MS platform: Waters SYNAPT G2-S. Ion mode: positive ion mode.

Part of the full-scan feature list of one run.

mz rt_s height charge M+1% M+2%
330.134 209 5.4e2 - - -
401.141 214 1.8e3 - - -
247.098 214 1.2e3 - - -
347.073 214 9.7e2 - - -
341.157 214 8.1e2 - - -
115.040 214 5.3e2 - - -
165.055 217 1.8e3 - - -
279.093 217 1.2e3 - - -
321.096 217 8.2e2 - - -
423.163 217 8.2e2 - - -
316.116 217 8.1e2 - - -
193.051 217 7.1e2 - - -
261.075 217 6.4e2 - - -
147.081 217 4.4e2 - - -
215.107 222 1.8e3 - - -
153.069 222 1.1e3 - - -
143.085 222 1.0e3 - - -
305.100 222 8.4e2 - - -
367.099 222 7.9e2 - - -
182.060 222 3.7e2 - - -
269.136 225 2.1e3 - - -
271.151 225 1.7e3 - - -
443.154 225 1.4e3 - - -
271.096 225 5.4e2 - - -
319.116 225 5.2e2 - - -
487.125 225 4.5e2 - - -
237.148 225 4.0e2 - - -
136.931 230 1.5e3 - - -
179.918 230 3.9e2 - - -
461.105 234 2.0e3 - - -
117.960 234 4.8e2 - - -
451.193 237 2.1e3 - - -
215.127 237 1.8e3 - - -
471.184 237 1.6e3 - - -
493.166 237 4.3e2 - - -
531.143 242 1.3e3 - - -
331.117 242 6.0e2 - - -
209.929 242 5.6e2 - - -
163.112 242 5.6e2 - - -
257.080 242 3.7e2 - - -
413.139 245 1.9e3 - - -
167.107 245 1.8e3 - - -
287.090 245 1.3e3 - - -
273.110 245 1.0e3 - - -
237.110 245 8.4e2 - - -
209.115 250 1.9e3 - - -
247.132 250 1.5e3 - - -
283.152 250 1.2e3 - - -
179.064 250 1.1e3 - - -
232.996 250 1.0e3 - - -
157.102 250 5.1e2 - - -
201.127 250 4.8e2 - - -
251.092 254 1.3e3 - - -
435.126 254 1.2e3 - - -
177.127 254 1.0e3 - - -
219.100 254 4.9e2 - - -
339.178 254 4.5e2 - - -
229.086 258 2.0e3 - - -
207.104 258 9.9e2 - - -
189.127 258 7.8e2 - - -
301.106 258 5.0e2 - - -
137.060 258 4.6e2 - - -
301.162 262 2.1e3 - - -
163.076 262 1.6e3 - - -
450.174 262 1.6e3 - - -
387.163 262 1.1e3 - - -
182.058 262 4.4e2 - - -
196.912 262 4.3e2 - - -
407.168 265 2.0e3 - - -
379.099 265 1.8e3 - - -
147.117 265 1.6e3 - - -
144.992 265 1.2e3 - - -
125.986 265 1.1e3 - - -
211.132 265 8.0e2 - - -
117.935 265 7.8e2 - - -
175.113 265 7.4e2 - - -
217.122 265 5.2e2 - - -
237.935 265 5.0e2 - - -
111.969 265 3.0e2 - - -
151.922 270 1.2e3 - - -
131.951 270 5.2e2 - - -
188.939 270 4.3e2 - - -
197.916 270 4.2e2 - - -
245.894 274 1.9e3 - - -
191.940 274 1.9e3 - - -
183.116 274 1.5e3 - - -
235.133 274 1.4e3 - - -
521.200 274 1.1e3 - - -
309.937 274 8.1e2 - - -
151.112 274 4.3e2 - - -
457.203 278 1.8e3 - - -
229.141 278 1.7e3 - - -
486.232 278 1.4e3 - - -
191.142 278 9.8e2 - - -
279.121 278 7.9e2 - - -
223.170 278 5.3e2 - - -
281.172 278 5.1e2 - - -
181.073 278 4.3e2 - - -
124.956 278 4.3e2 - - -
243.063 278 3.4e2 - - -
